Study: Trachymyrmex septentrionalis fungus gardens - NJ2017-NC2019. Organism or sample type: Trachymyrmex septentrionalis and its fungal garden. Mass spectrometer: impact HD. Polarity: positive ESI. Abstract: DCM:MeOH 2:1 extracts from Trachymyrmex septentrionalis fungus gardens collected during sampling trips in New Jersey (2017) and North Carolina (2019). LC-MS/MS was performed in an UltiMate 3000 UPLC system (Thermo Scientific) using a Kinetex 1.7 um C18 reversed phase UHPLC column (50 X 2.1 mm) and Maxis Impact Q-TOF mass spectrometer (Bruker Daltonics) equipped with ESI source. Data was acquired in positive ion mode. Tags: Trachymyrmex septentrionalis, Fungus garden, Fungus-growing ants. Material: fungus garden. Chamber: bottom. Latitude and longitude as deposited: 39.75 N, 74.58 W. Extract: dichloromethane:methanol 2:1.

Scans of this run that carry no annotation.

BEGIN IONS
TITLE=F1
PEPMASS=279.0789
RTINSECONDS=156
92.0200 28
108.0171 67
122.0459 8
124.0617 100
125.0638 8
155.9897 40
186.0142 23
204.0261 53
213.0965 18
279.0782 11
END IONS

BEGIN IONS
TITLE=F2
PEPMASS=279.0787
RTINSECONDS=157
92.0202 25
108.0171 64
122.0457 9
124.0615 100
125.0644 7
155.9897 41
186.0141 28
204.0258 49
213.0966 19
279.0781 10
END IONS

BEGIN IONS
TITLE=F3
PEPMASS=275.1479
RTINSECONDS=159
83.0546 59
85.0089 100
95.0570 54
108.0172 66
119.0599 70
124.0611 91
137.0724 57
154.1004 70
164.0871 53
182.0981 69
END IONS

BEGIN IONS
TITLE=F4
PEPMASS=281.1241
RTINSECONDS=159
92.0199 24
108.0170 82
120.0557 20
122.0461 10
124.0615 100
155.9896 39
186.0152 28
204.0267 60
213.0973 26
281.1232 37
END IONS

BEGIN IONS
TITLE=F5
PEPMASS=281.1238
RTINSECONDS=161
92.0213 20
108.0165 32
119.0583 14
120.0550 55
124.0616 61
155.9898 23
159.0962 14
173.0771 14
204.0271 20
281.1239 100
END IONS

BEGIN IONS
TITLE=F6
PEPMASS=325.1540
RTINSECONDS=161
105.0415 20
143.0629 12
147.0576 12
177.0702 14
183.0977 11
305.1276 11
307.1396 21
309.1565 12
323.1358 71
325.1509 100
END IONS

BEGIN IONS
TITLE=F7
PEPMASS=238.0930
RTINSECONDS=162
91.0244 18
93.0399 14
95.0568 12
107.0580 27
111.0163 13
119.0584 13
121.0034 100
121.0387 18
135.0561 18
163.0545 19
END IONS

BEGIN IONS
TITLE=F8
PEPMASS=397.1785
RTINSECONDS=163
119.0613 17
145.0776 14
147.0573 15
161.0743 20
199.0940 12
245.0682 12
361.1572 16
379.1644 17
395.1615 58
397.1766 100
END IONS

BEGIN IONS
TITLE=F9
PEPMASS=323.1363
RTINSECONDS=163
107.0582 11
119.0611 11
120.0547 11
121.0388 14
143.0615 13
145.0793 15
199.0943 12
243.1241 12
321.1215 24
323.1363 100
END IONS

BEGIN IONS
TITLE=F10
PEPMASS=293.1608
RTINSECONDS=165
105.0054 9
107.0580 6
159.0978 6
171.0963 5
191.0892 6
213.0701 5
275.1500 12
291.1094 5
291.2010 8
293.1605 100
END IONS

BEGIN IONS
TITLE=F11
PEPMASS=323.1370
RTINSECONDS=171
135.0568 15
143.0627 16
145.0786 16
147.0948 12
159.0950 13
161.0762 16
183.0993 13
189.0693 13
321.1197 21
323.1363 100
END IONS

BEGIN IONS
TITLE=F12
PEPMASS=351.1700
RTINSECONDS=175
105.0417 25
119.0592 22
131.0601 24
133.0771 26
143.0632 24
145.0781 36
147.0949 28
159.0960 28
349.1551 32
351.1693 100
END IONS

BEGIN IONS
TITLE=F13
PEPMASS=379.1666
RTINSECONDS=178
159.0606 19
159.0952 15
171.0607 14
185.0776 16
187.0916 17
227.1266 14
363.1700 16
377.1470 20
377.1844 19
379.1650 100
END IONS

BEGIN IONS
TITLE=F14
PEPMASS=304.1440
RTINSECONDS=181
170.0766 6
184.0936 13
197.1022 6
212.1264 81
213.1303 10
258.1352 10
276.1465 17
286.1685 100
287.1710 17
304.1436 27
END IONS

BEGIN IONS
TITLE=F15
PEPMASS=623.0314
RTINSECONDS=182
331.9438 10
393.9648 20
413.9717 10
415.9674 11
455.9828 17
475.9903 17
477.9861 31
540.0045 89
558.0150 29
623.0322 100
END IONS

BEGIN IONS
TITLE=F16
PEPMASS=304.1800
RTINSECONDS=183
184.0930 5
185.0997 4
212.1282 2
271.1445 3
286.1685 100
287.1716 18
288.1756 2
304.1800 19
END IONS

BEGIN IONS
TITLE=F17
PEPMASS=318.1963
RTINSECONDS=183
159.0954 1
198.1099 5
199.1178 2
216.1221 2
252.1819 1
272.1502 2
287.1753 1
300.1848 29
301.1884 6
318.1961 100
END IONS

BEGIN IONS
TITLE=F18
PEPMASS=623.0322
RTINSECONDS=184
331.9449 11
393.9643 19
413.9706 10
415.9665 11
455.9834 15
475.9889 18
477.9856 33
540.0041 86
558.0144 27
623.0311 100
END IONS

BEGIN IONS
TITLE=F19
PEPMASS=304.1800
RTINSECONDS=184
119.0603 3
171.0958 2
184.0929 8
185.1021 5
215.0872 3
225.1098 3
271.1427 3
286.1685 100
287.1717 19
304.1786 19
END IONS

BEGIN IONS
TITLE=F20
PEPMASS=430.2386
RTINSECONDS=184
99.0156 6
102.0636 7
115.0126 11
123.0917 19
159.0441 31
160.0463 3
216.1068 100
217.1097 13
242.1237 5
430.2386 8
END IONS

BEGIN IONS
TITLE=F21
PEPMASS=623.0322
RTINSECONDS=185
331.9442 11
393.9637 19
413.9715 11
415.9683 12
455.9838 17
475.9896 21
477.9861 33
540.0042 88
558.0162 25
623.0314 100
END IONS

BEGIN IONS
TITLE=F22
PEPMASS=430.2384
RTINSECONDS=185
99.0148 6
102.0637 4
115.0130 14
123.0916 16
159.0438 32
216.1064 100
217.1105 9
242.1232 7
427.2235 6
430.2403 9
END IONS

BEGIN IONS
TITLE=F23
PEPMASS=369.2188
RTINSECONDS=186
119.0595 38
131.0619 33
145.0786 67
147.0940 39
159.0955 74
239.1640 31
257.1755 95
275.1887 100
367.1657 58
369.2170 71
END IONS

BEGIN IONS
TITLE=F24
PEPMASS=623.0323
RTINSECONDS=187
393.9638 17
413.9716 12
415.9665 12
455.9837 16
475.9893 19
477.9851 39
540.0046 90
541.0078 9
558.0151 32
623.0314 100
END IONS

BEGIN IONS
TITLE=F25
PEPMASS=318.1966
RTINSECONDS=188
198.1102 3
199.1169 2
300.1850 100
301.1881 18
302.1915 2
318.1964 20
END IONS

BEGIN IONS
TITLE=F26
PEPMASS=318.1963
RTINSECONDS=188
198.1098 4
199.1172 3
300.1849 100
301.1883 18
302.1914 2
318.1965 11
END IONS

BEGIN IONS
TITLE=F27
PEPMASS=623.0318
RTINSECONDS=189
393.9638 18
413.9725 9
415.9665 13
455.9826 16
475.9897 18
477.9849 31
540.0040 90
541.0054 10
558.0156 30
623.0319 100
END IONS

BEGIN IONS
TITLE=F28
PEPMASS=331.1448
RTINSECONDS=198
147.0573 11
173.0394 13
187.0565 44
224.1036 14
225.0744 11
225.1119 44
238.0845 11
249.1122 11
267.1247 100
268.1273 12
END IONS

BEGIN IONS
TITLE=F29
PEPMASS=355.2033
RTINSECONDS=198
119.0598 58
121.0755 24
131.0609 22
133.0767 35
145.0783 29
157.0802 26
171.0966 53
227.1644 100
255.1608 49
273.1725 61
END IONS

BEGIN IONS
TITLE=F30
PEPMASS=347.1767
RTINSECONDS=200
211.0948 52
225.1105 51
237.1128 80
247.1336 46
251.0925 40
255.1252 40
265.1107 45
265.1461 100
283.1574 67
293.1421 48
END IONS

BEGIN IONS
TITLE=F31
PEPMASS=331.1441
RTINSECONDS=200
159.0592 30
183.0612 17
187.0565 100
188.0603 12
225.1115 20
267.1253 20
314.1650 41
315.1678 10
329.1670 10
331.1443 11
END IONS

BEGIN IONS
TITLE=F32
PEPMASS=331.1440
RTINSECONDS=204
173.0395 36
187.0566 34
197.0775 36
213.0747 75
225.0752 62
225.1118 64
239.0914 100
249.1129 62
253.0721 81
267.1249 84
END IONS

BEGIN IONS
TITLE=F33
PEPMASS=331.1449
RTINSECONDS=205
171.0604 36
187.0572 30
197.0775 36
213.0743 63
225.0756 48
225.1112 63
239.0915 100
249.1135 57
253.0726 87
267.1254 65
END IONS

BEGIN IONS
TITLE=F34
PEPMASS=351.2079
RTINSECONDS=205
105.0421 60
119.0595 48
131.0616 46
145.0780 100
147.0940 70
159.0946 89
171.0956 77
173.1125 56
241.1805 47
287.1891 63
END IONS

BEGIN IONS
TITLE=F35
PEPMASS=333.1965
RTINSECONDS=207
119.0602 68
131.0613 71
145.0786 93
147.0570 70
147.0943 69
157.0798 88
159.0956 100
171.0970 67
269.1767 69
333.1937 70
END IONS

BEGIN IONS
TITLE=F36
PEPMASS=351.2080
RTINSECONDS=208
119.0603 64
121.0753 76
131.0615 61
145.0770 70
147.0950 57
159.0955 100
171.0969 56
173.1123 85
233.1382 65
287.1892 65
END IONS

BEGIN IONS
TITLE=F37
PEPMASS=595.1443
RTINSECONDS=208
119.0234 5
147.0213 100
148.0247 11
165.0337 4
287.0434 36
288.0467 6
291.0748 8
309.0869 2
END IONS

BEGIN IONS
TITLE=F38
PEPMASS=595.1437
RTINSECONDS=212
119.0235 7
147.0214 100
148.0247 10
287.0432 64
288.0470 10
291.0746 3
593.3229 4
END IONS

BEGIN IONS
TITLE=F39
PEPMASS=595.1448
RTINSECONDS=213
119.0243 6
147.0215 100
148.0255 12
184.0528 4
249.0960 7
287.0430 71
288.0463 13
592.2804 4
592.3248 5
593.3248 19
END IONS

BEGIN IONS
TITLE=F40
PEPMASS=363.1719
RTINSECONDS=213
199.0954 47
201.0730 45
211.0951 45
237.1118 100
251.0935 62
265.1458 94
283.1565 76
299.1520 40
329.1631 43
363.1721 68
END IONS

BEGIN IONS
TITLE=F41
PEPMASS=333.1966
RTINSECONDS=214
133.0776 30
145.0780 34
147.0578 100
159.0958 33
169.0802 22
171.0972 23
225.1133 24
241.1421 24
269.1772 41
331.1796 40
END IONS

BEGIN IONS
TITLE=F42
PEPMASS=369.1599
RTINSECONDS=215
133.0764 29
145.0780 34
147.0950 40
157.0791 28
159.0955 36
171.0964 26
173.1135 28
269.1778 33
287.1899 50
369.1599 100
END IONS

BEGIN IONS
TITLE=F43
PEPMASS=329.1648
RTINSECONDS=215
145.0787 28
147.0575 61
159.0594 23
173.0751 26
185.0772 20
199.0951 25
201.0735 100
227.0904 26
283.1580 20
314.1655 83
END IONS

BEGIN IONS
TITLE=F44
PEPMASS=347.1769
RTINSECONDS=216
145.0783 15
159.0589 30
161.0383 33
187.0933 12
201.0733 100
213.0743 18
219.0852 13
227.0907 34
283.1574 14
329.1648 18
END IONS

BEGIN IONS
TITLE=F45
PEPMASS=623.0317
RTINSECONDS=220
393.9639 18
413.9702 11
415.9663 13
455.9826 18
475.9893 17
477.9858 34
540.0043 86
541.0076 11
558.0156 27
623.0312 100
END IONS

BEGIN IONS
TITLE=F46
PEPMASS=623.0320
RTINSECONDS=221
331.9440 11
393.9640 22
413.9708 15
415.9664 13
455.9833 20
475.9903 21
477.9852 38
540.0041 96
558.0151 32
623.0317 100
END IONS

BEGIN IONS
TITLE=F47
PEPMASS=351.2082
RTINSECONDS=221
107.0580 72
121.0758 71
145.0786 92
147.0573 92
147.0943 95
159.0956 95
173.1123 82
269.1776 96
287.1892 81
333.1969 100
END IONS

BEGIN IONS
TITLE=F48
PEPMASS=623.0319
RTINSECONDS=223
331.9439 14
393.9648 23
413.9704 13
415.9671 13
455.9819 18
475.9897 21
477.9860 35
540.0043 88
558.0150 30
623.0314 100
END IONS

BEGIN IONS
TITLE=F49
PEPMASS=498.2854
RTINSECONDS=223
125.9969 100
147.0944 6
159.0959 13
319.2320 14
337.2441 28
338.2463 8
355.2549 29
356.2572 7
462.2619 8
480.2734 13
END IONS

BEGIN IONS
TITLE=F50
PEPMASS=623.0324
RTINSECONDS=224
393.9640 22
413.9703 15
415.9670 15
455.9838 20
475.9894 22
477.9851 35
540.0040 100
541.0070 12
558.0162 31
623.0322 98
END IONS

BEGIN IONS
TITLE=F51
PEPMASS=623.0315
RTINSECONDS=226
331.9440 12
393.9647 23
413.9719 13
415.9660 13
455.9832 18
475.9908 20
477.9853 37
540.0049 89
558.0147 32
623.0323 100
END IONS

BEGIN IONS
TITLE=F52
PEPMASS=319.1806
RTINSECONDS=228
117.0446 10
129.0462 7
159.0951 6
171.0602 9
189.0359 100
190.0393 7
199.0937 7
201.0368 20
215.0536 36
317.1842 19
END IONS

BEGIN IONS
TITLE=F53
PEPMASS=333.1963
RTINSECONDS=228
105.0420 70
131.0612 40
133.0766 66
145.0782 80
147.0940 100
159.0957 81
161.1113 46
171.0967 56
173.1124 100
289.2058 54
END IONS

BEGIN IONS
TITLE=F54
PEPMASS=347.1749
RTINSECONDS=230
105.0420 16
119.0591 17
133.0772 22
145.0786 19
147.0937 15
159.0952 18
173.1114 17
281.1411 18
285.1733 17
347.1739 100
END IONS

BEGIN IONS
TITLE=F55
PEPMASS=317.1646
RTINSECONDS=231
143.0626 8
145.0418 12
147.0579 11
157.0435 15
171.0603 33
189.0724 100
190.0756 10
201.0736 15
215.0898 12
317.1651 11
END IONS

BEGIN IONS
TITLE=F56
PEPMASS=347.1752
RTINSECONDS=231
107.0584 18
131.0612 17
159.0962 22
171.0961 33
173.1115 17
255.1615 18
281.1414 19
283.1562 26
301.1703 19
347.1739 100
END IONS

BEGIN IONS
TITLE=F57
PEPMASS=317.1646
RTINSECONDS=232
143.0619 9
145.0427 10
147.0578 14
157.0433 16
171.0601 39
189.0723 100
201.0730 15
215.0907 14
227.1268 8
317.1646 12
END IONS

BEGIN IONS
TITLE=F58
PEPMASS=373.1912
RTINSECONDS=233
119.0601 5
145.0783 4
209.1128 5
269.1798 4
315.1871 4
331.1777 4
355.1833 4
357.1989 4
371.1761 7
373.1909 100
END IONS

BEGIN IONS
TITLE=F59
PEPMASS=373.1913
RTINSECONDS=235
121.0749 5
147.0926 5
151.0532 9
159.0941 4
173.1121 6
187.0938 4
315.1854 6
357.1940 6
371.1753 12
373.1912 100
END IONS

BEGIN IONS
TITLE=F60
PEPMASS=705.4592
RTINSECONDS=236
173.1123 14
253.1813 28
271.1931 100
272.1966 20
289.2049 74
290.2085 16
299.1896 89
300.1925 22
317.2009 54
335.2127 26
END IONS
